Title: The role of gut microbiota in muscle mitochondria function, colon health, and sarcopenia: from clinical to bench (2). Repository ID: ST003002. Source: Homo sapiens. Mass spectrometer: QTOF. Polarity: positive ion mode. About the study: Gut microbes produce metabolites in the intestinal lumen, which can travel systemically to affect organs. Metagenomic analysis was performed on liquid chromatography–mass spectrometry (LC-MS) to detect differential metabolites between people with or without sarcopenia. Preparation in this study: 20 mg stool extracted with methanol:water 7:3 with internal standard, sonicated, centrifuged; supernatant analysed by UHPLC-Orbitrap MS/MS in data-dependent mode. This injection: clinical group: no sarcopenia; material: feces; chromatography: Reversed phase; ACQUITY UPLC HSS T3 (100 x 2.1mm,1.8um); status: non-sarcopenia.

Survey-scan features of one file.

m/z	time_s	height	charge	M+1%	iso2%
247.168	346	3.2e2	-	-	-
240.987	346	2.9e2	-	-	-
361.285	346	1.2e3	-	-	-
359.327	346	3.0e2	-	-	-
323.183	348	1.1e3	-	-	-
229.141	348	3.0e2	-	-	-
186.118	348	3.3e2	-	-	-
93.070	348	2.6e2	-	-	-
545.179	349	8.8e2	-	-	-
227.164	349	8.4e2	-	-	-
233.154	349	4.1e2	-	-	-
383.203	349	3.5e2	-	-	-
341.194	349	3.3e2	-	-	-
321.168	349	1.0e3	-	-	-
221.154	349	7.2e2	-	-	-
279.232	350	1.1e3	-	-	-
429.282	350	4.7e2	-	-	-
446.310	350	4.9e2	-	-	-
127.075	351	3.6e2	-	-	-
265.179	351	1.1e3	-	-	-
299.128	351	4.8e2	-	-	-
95.049	351	3.5e2	-	-	-
333.241	351	3.5e2	-	-	-
296.258	352	5.8e2	-	-	-
193.122	352	3.4e2	-	-	-
207.159	352	3.4e2	-	-	-
455.297	352	1.0e3	-	-	-
225.184	352	5.3e2	-	-	-
186.118	352	3.8e2	-	-	-
109.101	352	2.5e2	-	-	-
353.230	353	6.6e2	-	-	-
207.101	353	3.3e2	-	-	-
249.188	353	3.4e2	-	-	-
311.220	353	2.6e2	-	-	-
381.187	354	2.7e2	-	-	-
529.888	354	3.7e2	-	-	-
341.193	355	3.5e2	-	-	-
314.269	356	4.6e2	-	-	-
295.152	356	2.7e2	-	-	-
82.998	356	3.1e2	-	-	-
